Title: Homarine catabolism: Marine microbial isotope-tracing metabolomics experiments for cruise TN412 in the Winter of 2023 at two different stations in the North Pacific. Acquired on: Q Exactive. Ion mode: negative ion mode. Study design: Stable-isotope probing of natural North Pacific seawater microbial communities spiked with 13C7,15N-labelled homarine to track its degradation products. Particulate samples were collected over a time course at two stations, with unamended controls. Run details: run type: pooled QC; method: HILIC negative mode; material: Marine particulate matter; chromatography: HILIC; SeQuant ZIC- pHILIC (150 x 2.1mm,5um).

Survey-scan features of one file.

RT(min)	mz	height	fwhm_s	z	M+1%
22.09	134.071	1.2e5	16	-	-
22.09	211.917	4.5e4	42	-	-
22.09	174.940	4.3e4	28	-	-
22.14	61.036	5.1e4	10	-	-
22.17	76.987	4.0e5	4	-	-
22.17	117.020	1.0e5	26	-	-
22.17	168.077	6.1e4	36	-	-
22.19	61.017	3.8e5	8	-	-
22.19	98.035	1.3e5	12	-	-
22.19	182.056	4.8e4	19	-	-
22.22	61.017	3.7e5	7	-	-
22.22	61.002	1.9e5	8	-	-
22.22	159.030	8.0e4	12	-	-
22.22	84.044	4.8e4	35	-	-
22.23	95.024	4.4e5	69	-	-
22.23	117.020	8.0e4	9	-	-
22.23	148.062	5.4e4	20	-	-
22.25	243.100	5.4e4	12	-	-
22.27	199.073	4.2e4	14	-	-
22.28	339.871	4.7e4	41	-	-
22.30	157.051	3.0e5	83	-	-
22.30	155.035	4.7e4	38	-	-
22.30	121.059	4.6e4	24	-	-
22.31	61.036	6.7e4	52	-	-
22.33	76.987	3.4e5	9	-	-
22.33	223.925	4.8e4	39	-	-
22.34	213.074	1.3e5	7	-	-
22.34	188.939	5.5e4	36	-	-
22.34	230.105	5.5e4	13	-	-
22.34	215.009	5.1e4	43	-	-
22.34	150.959	4.7e4	33	-	-
22.34	119.043	4.3e4	16	-	-
22.36	227.916	5.6e4	20	-	-
22.38	123.038	4.8e4	29	-	-
22.38	83.032	4.3e4	27	-	-
22.39	120.019	1.2e5	35	-	-
22.39	205.073	1.0e5	4	-	-
22.39	176.082	7.5e4	26	-	-
22.39	196.062	6.0e4	101	-	-
22.39	220.084	5.1e4	48	-	-
22.39	168.041	4.7e4	10	-	-
22.39	190.062	4.6e4	12	-	-
22.39	174.940	4.4e4	13	-	-
22.39	146.046	4.4e4	16	-	-
22.41	80.011	5.3e4	18	-	-
22.44	61.002	2.1e5	7	-	-
22.45	171.138	4.8e4	14	-	-
22.50	99.055	6.3e4	7	-	-
22.50	94.040	5.9e4	35	-	-
22.50	225.089	4.8e4	18	-	-
22.50	98.966	4.3e4	48	-	-
22.52	184.937	1.2e5	35	-	-
22.52	243.100	4.6e4	15	-	-
22.53	148.062	5.3e4	15	-	-
22.53	192.077	4.9e4	26	-	-
22.55	107.024	3.6e5	19	-	-
22.55	71.013	6.1e4	17	-	-
22.56	264.900	4.9e4	11	-	-
22.56	69.016	4.8e4	27	-	-
22.58	156.041	4.8e4	10	-	-
22.58	229.084	4.2e4	20	-	-
22.59	135.944	3.9e5	168	-	-
22.59	137.940	1.9e5	141	-	-
22.61	61.027	6.3e4	45	-	-
22.63	166.957	4.2e4	37	-	-
22.64	297.886	4.7e4	19	-	-
22.64	136.014	4.3e4	14	-	-
22.64	61.037	4.1e4	13	-	-
22.64	230.105	4.1e4	11	-	-
22.66	254.403	4.3e4	9	-	-
22.66	96.044	4.2e4	48	-	-
22.69	289.897	4.3e4	17	-	-
22.70	132.983	2.1e5	51	-	-
22.70	265.910	7.5e4	18	-	-
22.70	247.912	5.0e4	17	-	-
22.70	146.054	4.8e4	29	-	-
22.72	196.062	5.0e4	38	-	-
22.73	61.017	3.5e5	11	-	-
22.73	186.933	5.2e4	52	-	-
22.73	211.912	4.4e4	15	-	-
22.78	188.954	8.8e4	56	-	-
22.81	253.903	8.9e4	13	-	-
22.81	245.914	5.8e4	45	-	-
22.81	135.038	5.0e4	31	-	-
22.83	338.896	4.6e4	18	-	-
22.83	219.088	4.6e4	17	-	-
22.83	243.100	4.2e4	10	-	-
22.83	117.928	4.2e4	34	-	-
22.84	108.020	2.4e5	4	-	-
22.86	105.045	4.6e5	24	-	-
22.86	123.019	1.4e5	46	-	-
22.86	189.041	4.2e4	10	-	-
22.86	163.051	4.1e4	16	-	-
22.88	120.019	1.1e5	16	-	-
22.88	241.084	4.2e4	28	-	-
22.89	107.037	5.6e4	32	-	-
22.89	314.881	5.5e4	11	-	-
22.91	283.880	4.8e4	28	-	-
22.98	61.001	3.4e5	51	-	-
23.00	188.939	5.2e4	9	-	-
